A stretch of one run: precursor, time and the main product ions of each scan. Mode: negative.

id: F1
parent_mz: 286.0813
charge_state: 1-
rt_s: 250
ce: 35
moz: [68.994,84.950,91.875,112.984]
i: [56,2,2,100]

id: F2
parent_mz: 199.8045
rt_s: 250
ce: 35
moz: [91.876,156.056,162.838,163.839,164.835,165.836,199.805]
i: [1,2,94,2,80,2,100]

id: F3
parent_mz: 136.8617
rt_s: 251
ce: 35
moz: [81.044,81.066,136.862]
i: [1,1,100]

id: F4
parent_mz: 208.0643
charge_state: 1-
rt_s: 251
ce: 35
moz: [118.991,122.893,141.867,156.056,157.059,157.862,159.859,162.838,172.087,173.091]
i: [1,1,1,15,1,6,8,4,100,10]

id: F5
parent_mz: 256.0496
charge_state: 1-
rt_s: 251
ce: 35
moz: [82.953,219.846]
i: [100,3]

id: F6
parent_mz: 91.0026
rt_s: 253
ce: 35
moz: [52.437,55.038,87.727,87.730]
i: [31,30,100,64]

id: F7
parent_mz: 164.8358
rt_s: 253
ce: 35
moz: [57.915,62.030,62.031,63.005,81.089,91.000,142.080,146.856,158.864,164.835]
i: [1,1,1,5,1,5,1,1,1,100]

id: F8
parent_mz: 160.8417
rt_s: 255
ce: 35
moz: [87.726,91.876,143.864,160.841]
i: [1,1,1,100]

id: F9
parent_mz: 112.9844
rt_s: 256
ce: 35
moz: [68.994,69.998,112.984]
i: [100,1,7]

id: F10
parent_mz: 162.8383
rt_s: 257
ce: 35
moz: [62.052,78.085,112.074,118.992,159.023,162.838]
i: [1,1,1,12,1,100]

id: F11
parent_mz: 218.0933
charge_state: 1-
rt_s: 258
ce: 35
moz: [156.056,157.059,160.841,172.087,173.091]
i: [23,1,2,100,8]

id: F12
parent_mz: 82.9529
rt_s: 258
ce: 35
moz: [66.958,82.953]
i: [5,100]

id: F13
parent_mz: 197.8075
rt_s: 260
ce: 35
moz: [160.841,162.838,163.839,197.807]
i: [36,100,2,66]

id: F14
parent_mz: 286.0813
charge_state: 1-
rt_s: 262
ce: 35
moz: [68.994,84.950,112.984]
i: [62,1,100]

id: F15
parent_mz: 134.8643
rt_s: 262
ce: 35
moz: [134.864]
i: [100]

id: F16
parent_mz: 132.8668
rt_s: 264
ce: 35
moz: [132.867]
i: [100]

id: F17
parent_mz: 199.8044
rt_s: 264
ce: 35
moz: [162.838,163.839,164.835,165.836,199.804]
i: [100,2,93,2,72]

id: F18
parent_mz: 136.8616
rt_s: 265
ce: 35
moz: [64.068,78.067,78.080,81.064,91.877,94.031,136.862]
i: [1,1,1,1,1,1,100]

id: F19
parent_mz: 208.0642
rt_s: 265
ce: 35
moz: [118.991,122.893,156.056,157.862,159.859,162.838,163.846,172.087,173.091]
i: [1,1,9,5,7,4,3,100,9]

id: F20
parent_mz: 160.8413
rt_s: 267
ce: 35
moz: [160.841]
i: [100]

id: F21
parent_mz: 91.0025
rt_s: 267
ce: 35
moz: [70.507,73.480,76.105,87.723,87.726,87.729]
i: [59,63,58,100,87,48]

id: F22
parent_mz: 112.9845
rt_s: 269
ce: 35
moz: [68.994,112.984]
i: [100,5]

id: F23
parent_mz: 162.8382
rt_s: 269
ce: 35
moz: [118.992,162.838]
i: [2,100]

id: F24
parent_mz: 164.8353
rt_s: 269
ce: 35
moz: [63.005,90.999,91.876,94.048,158.846,164.835]
i: [2,2,2,1,1,100]

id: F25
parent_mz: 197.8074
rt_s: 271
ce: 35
moz: [160.841,162.838,163.839,197.807]
i: [37,100,2,59]

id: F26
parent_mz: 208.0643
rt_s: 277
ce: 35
moz: [122.893,124.890,127.870,156.056,157.862,159.859,162.838,163.846,172.087,173.091]
i: [3,2,1,9,13,23,13,7,100,10]

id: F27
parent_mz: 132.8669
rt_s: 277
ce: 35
moz: [80.942,81.040,91.875,110.135,132.867]
i: [1,2,1,1,100]

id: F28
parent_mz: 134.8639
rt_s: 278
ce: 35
moz: [53.000,58.995,74.079,82.918,94.080,103.848,131.857,134.864]
i: [1,1,1,1,1,1,1,100]

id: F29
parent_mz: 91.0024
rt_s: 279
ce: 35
moz: [58.313,58.401,70.494,74.835,75.173,78.515,81.045,87.725,87.728,87.731]
i: [54,53,63,65,54,56,68,63,92,100]

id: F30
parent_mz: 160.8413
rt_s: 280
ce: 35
moz: [160.841]
i: [100]

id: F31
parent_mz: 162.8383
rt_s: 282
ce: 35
moz: [93.962,118.991,162.838]
i: [1,1,100]

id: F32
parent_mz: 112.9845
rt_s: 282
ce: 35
moz: [68.994,91.877,112.984]
i: [100,1,5]

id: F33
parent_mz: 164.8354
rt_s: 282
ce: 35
moz: [54.968,62.041,79.994,91.000,91.875,94.067,119.939,153.940,155.005,164.835]
i: [2,2,2,2,2,2,2,2,2,100]

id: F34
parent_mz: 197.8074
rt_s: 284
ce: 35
moz: [160.841,162.838,163.839,197.807]
i: [37,100,2,72]

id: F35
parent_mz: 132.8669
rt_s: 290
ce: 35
moz: [65.939,70.919,91.876,93.862,118.871,132.867]
i: [1,1,1,1,1,100]

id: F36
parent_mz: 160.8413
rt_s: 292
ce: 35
moz: [66.913,92.951,95.915,105.046,109.919,139.159,160.841]
i: [1,1,1,1,1,1,100]

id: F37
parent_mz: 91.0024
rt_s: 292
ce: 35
moz: [51.934,54.841,59.239,67.274,74.872,78.661,80.414,83.200,87.723,87.727]
i: [46,59,48,55,48,45,49,54,80,100]

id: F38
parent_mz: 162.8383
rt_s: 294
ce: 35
moz: [91.875,118.991,162.838]
i: [1,1,100]

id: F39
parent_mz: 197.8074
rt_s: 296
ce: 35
moz: [160.841,162.838,163.839,197.807]
i: [37,100,2,62]

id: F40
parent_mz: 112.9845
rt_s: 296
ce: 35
moz: [50.968,61.916,62.084,68.994,91.875,94.063,105.881,112.984]
i: [2,2,2,100,3,2,2,7]

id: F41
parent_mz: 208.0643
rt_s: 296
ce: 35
moz: [122.893,127.869,156.056,157.862,159.859,162.838,163.846,172.087,173.091,179.177]
i: [4,2,14,16,26,15,8,100,10,2]

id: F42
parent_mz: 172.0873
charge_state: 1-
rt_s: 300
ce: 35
moz: [51.968,75.084,80.898,91.875,93.871,93.982,124.915,128.877,156.056,172.087]
i: [3,4,5,7,5,4,4,9,62,100]

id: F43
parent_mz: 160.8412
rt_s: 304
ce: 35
moz: [57.978,72.906,77.055,77.956,91.995,94.031,131.922,160.841]
i: [1,1,1,1,1,1,1,100]

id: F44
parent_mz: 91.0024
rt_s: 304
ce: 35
moz: [51.929,52.998,53.942,55.032,61.964,62.055,66.993]
i: [74,80,83,77,100,92,96]

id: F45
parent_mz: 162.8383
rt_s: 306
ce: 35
moz: [51.054,53.028,56.033,82.982,91.877,116.008,158.908,162.838]
i: [1,1,1,2,2,1,2,100]

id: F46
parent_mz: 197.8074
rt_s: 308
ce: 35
moz: [160.841,162.838,163.839,197.807]
i: [37,100,2,76]

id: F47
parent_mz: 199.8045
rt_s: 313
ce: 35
moz: [53.031,54.953,65.019,136.856,162.838,163.839,164.835,199.804]
i: [1,2,1,1,100,3,87,97]

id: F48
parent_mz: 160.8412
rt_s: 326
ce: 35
moz: [54.930,91.876,108.874,130.962,131.127,160.841]
i: [2,3,2,2,2,100]

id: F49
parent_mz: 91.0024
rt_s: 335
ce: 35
moz: [51.146,56.200,57.646,61.960,62.092,70.630,73.252,77.139,87.722,87.755]
i: [48,47,47,41,45,57,52,53,100,53]

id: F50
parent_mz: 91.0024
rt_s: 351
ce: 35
moz: [50.310,54.490,55.555,60.320,67.898,80.192,81.083,87.719,87.725,87.728]
i: [47,52,53,46,50,47,56,100,97,50]

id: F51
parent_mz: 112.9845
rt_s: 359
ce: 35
moz: [59.611,60.403,62.442,68.994,70.640,70.743,72.797,73.787,87.716,87.719]
i: [14,14,14,100,15,15,14,14,26,22]

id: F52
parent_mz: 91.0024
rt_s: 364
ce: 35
moz: [58.164,61.913,62.063,66.272,66.299,70.609,72.466,87.231,87.720,87.723]
i: [45,39,42,41,43,44,49,46,100,92]

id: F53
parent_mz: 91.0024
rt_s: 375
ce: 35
moz: [54.968,61.932,62.028,64.989]
i: [86,95,86,100]

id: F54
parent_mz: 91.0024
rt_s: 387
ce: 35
moz: [50.927,54.951,70.053,81.040]
i: [58,89,73,100]

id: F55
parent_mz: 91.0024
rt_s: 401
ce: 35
moz: [57.498,65.181,65.844,67.261,87.724,88.203]
i: [37,39,40,40,100,44]

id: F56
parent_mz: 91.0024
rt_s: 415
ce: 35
moz: [50.138,52.484,54.160,54.956,72.593,84.511,87.721,87.726]
i: [56,45,57,53,54,63,100,89]

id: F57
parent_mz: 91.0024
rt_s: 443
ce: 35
moz: [51.454,54.953,62.035,70.683,80.486,85.318,87.546,87.726,87.731,87.733]
i: [30,35,34,32,29,29,29,35,100,46]

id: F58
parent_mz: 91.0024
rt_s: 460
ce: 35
moz: [53.924,61.094,61.707,62.170,67.242,70.565,72.356,80.794,87.722,87.724]
i: [40,40,38,38,42,50,40,45,90,100]

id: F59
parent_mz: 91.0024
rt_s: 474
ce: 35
moz: [52.033,62.049,74.948,81.048]
i: [71,79,82,100]

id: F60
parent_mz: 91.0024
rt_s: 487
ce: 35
moz: [54.925,60.851,70.624,72.852,80.209,81.044,87.725]
i: [62,58,51,56,54,68,100]

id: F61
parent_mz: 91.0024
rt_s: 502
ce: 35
moz: [50.169,52.727,54.945,57.185,63.206,63.773,70.702,70.717,87.724,87.726]
i: [43,37,49,47,47,40,56,46,100,75]

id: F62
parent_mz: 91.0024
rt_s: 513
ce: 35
moz: [51.828,54.234,67.785,70.161,70.707,70.730,73.305,79.409,87.731,87.735]
i: [43,39,43,46,47,49,43,42,100,76]

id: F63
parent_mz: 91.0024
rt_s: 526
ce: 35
moz: [54.955,56.373,60.328,61.991,63.581,75.628,78.599,87.730]
i: [25,30,22,20,21,24,26,100]

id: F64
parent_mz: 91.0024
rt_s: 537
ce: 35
moz: [55.338,62.946,70.591,70.640,72.210,75.251,85.513,87.731,87.733]
i: [40,52,46,48,43,45,48,100,68]

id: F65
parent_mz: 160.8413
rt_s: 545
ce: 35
moz: [54.066,54.964,62.053,66.967,80.016,130.002,148.903,158.917]
i: [89,85,87,91,93,97,100,83]

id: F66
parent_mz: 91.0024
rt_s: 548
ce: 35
moz: [55.008,59.813,62.028,67.434,69.813,70.659,76.732,85.666,87.729,87.730]
i: [83,64,94,80,76,76,80,88,91,100]

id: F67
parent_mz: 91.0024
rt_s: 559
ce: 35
moz: [50.188,53.419,54.964,58.347,61.861,63.616,69.120,82.311,87.721,87.724]
i: [29,29,35,25,28,29,32,32,37,100]

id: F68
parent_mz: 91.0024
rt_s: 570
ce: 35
moz: [61.313,70.609,81.229,87.725,87.728]
i: [33,34,38,100,63]

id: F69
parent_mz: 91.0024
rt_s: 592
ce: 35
moz: [53.629,58.990,62.057,66.759,67.209,70.574,73.737,87.730]
i: [82,61,92,56,65,79,74,100]

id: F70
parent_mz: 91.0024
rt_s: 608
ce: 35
moz: [51.802,53.728,54.703,65.372,68.820,71.071,87.730,87.734,87.736]
i: [30,29,34,30,30,33,42,100,46]

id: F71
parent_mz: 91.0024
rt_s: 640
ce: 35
moz: [51.128,51.346,54.908,60.646,70.513,73.312,76.960,80.680]
i: [86,76,100,90,84,100,95,82]

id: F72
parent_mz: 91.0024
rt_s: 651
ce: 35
moz: [52.060,62.035,62.045,77.900]
i: [75,100,90,81]

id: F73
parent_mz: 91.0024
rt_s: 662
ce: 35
moz: [53.287,54.954,62.072,62.485,62.962,68.454,69.373,77.113]
i: [87,100,96,84,85,86,89,91]

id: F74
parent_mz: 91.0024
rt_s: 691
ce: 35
moz: [51.230,62.017,76.764,80.073,87.733]
i: [57,64,74,62,100]

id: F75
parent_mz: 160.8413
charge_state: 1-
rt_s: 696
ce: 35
moz: [54.894,54.955,62.046,70.071,117.882,126.084,130.943,160.841]
i: [13,19,14,16,16,16,15,100]

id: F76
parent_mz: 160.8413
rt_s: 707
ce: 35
moz: [54.957,56.981,62.047,68.079,91.876,160.841]
i: [4,3,3,3,7,100]

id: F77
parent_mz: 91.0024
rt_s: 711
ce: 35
moz: [53.510,54.677,62.074,62.077,63.938,66.706,78.190,87.735]
i: [88,90,84,89,87,84,86,100]

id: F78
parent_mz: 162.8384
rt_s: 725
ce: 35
moz: [62.042,75.020,91.875,91.877,130.980,131.026,157.974,162.839]
i: [84,64,86,100,55,54,56,95]

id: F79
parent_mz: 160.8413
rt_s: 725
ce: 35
moz: [60.904,62.039,70.899,92.943,98.914,102.128,160.841]
i: [36,47,40,42,38,45,100]

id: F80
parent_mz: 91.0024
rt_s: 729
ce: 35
moz: [56.819,58.531,67.537,70.093,70.584,70.604,70.682,70.705,75.241,87.730]
i: [51,53,49,49,44,52,47,50,56,100]

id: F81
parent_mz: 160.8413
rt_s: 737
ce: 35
moz: [55.048,61.912,61.996,91.875,110.135,114.934,124.136,160.841]
i: [8,11,8,14,8,8,9,100]

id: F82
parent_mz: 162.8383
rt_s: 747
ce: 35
moz: [62.043,81.074,84.027,162.838]
i: [1,1,1,100]

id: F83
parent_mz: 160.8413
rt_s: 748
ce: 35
moz: [55.914,91.876,121.979,160.841]
i: [9,15,9,100]

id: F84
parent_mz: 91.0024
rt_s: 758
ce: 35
moz: [53.587,54.942,62.026,70.739,75.294,76.723,77.717,82.356,87.730,88.834]
i: [81,74,89,85,83,77,87,100,97,93]

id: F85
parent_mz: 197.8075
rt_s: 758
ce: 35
moz: [50.910,52.910,66.008,91.876,92.878,93.892,160.841,162.838,195.806,197.807]
i: [9,9,9,12,10,10,44,100,12,88]

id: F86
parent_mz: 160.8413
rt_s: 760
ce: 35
moz: [54.969,81.053,150.812,158.875,160.841]
i: [23,16,16,18,100]

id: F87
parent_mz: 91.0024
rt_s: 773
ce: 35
moz: [59.378,60.335,62.011,64.574,87.725,88.951]
i: [53,40,38,39,100,48]

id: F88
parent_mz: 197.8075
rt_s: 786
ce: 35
moz: [91.875,91.877,131.099,150.008,160.841,162.838,163.839,173.142,195.885,197.807]
i: [3,5,2,2,39,100,3,2,2,40]

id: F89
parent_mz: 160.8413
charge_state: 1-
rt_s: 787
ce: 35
moz: [51.952,62.050,146.175,160.841]
i: [26,31,34,100]

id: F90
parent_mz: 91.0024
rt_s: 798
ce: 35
moz: [65.248,66.912,67.989,70.539,70.649,79.497,80.730,87.727,87.729,87.732]
i: [53,46,52,48,58,45,46,71,100,81]

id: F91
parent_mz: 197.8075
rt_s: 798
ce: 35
moz: [81.086,91.877,112.881,129.951,131.151,155.145,158.874,160.841,162.838,197.808]
i: [8,20,10,9,9,10,11,33,100,58]

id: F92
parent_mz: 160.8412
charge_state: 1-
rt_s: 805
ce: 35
moz: [54.971,61.925,61.951,86.895,94.000,95.932,155.997,158.156,160.841]
i: [3,3,3,4,3,3,4,3,100]

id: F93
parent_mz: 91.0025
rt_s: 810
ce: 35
moz: [51.155,51.789,51.982,52.458,58.475,62.031,63.251,70.344,82.398]
i: [80,71,70,76,74,80,77,100,98]

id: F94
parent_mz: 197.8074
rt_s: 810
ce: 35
moz: [60.891,91.875,160.841,162.838,163.839,185.922,197.807]
i: [1,1,41,100,2,1,31]

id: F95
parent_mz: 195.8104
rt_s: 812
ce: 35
moz: [160.841,161.842,195.810]
i: [100,3,60]

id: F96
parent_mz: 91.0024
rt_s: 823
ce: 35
moz: [55.028,58.004,62.038,69.047]
i: [100,89,78,90]

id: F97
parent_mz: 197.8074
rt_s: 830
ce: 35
moz: [130.897,130.956,135.161,158.923,159.015,160.841,162.838,180.188,196.097,197.807]
i: [4,4,4,4,4,44,100,5,4,70]

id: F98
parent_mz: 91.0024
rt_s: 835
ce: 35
moz: [51.590,53.624,55.089,55.822,62.022,62.027,72.151,75.515,87.722,87.725]
i: [28,34,31,36,43,44,34,32,77,100]

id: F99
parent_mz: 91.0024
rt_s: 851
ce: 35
moz: [54.431,54.638,65.600,66.547,69.262,71.674,73.018,73.682,87.722,87.726]
i: [42,49,44,41,43,43,47,44,83,100]

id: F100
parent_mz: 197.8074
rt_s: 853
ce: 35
moz: [91.876,160.841,162.838,163.839,197.807]
i: [1,39,100,2,93]

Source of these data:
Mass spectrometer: Thermo Q Exactive Orbitrap
Study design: Metabolite changes in the tectum of Xenopus laevis frogs were profiled after optic nerve crush injury, compared with sham surgery and uninjured controls. Tecta were collected 12 and 27 days after injury, with 3 tecta pooled per sample.
Run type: blank
Method: HILIC, negative ion mode
Project: Metabolomic analysis of Axon Regeneration in Xenopus laevis Tectum
Accession: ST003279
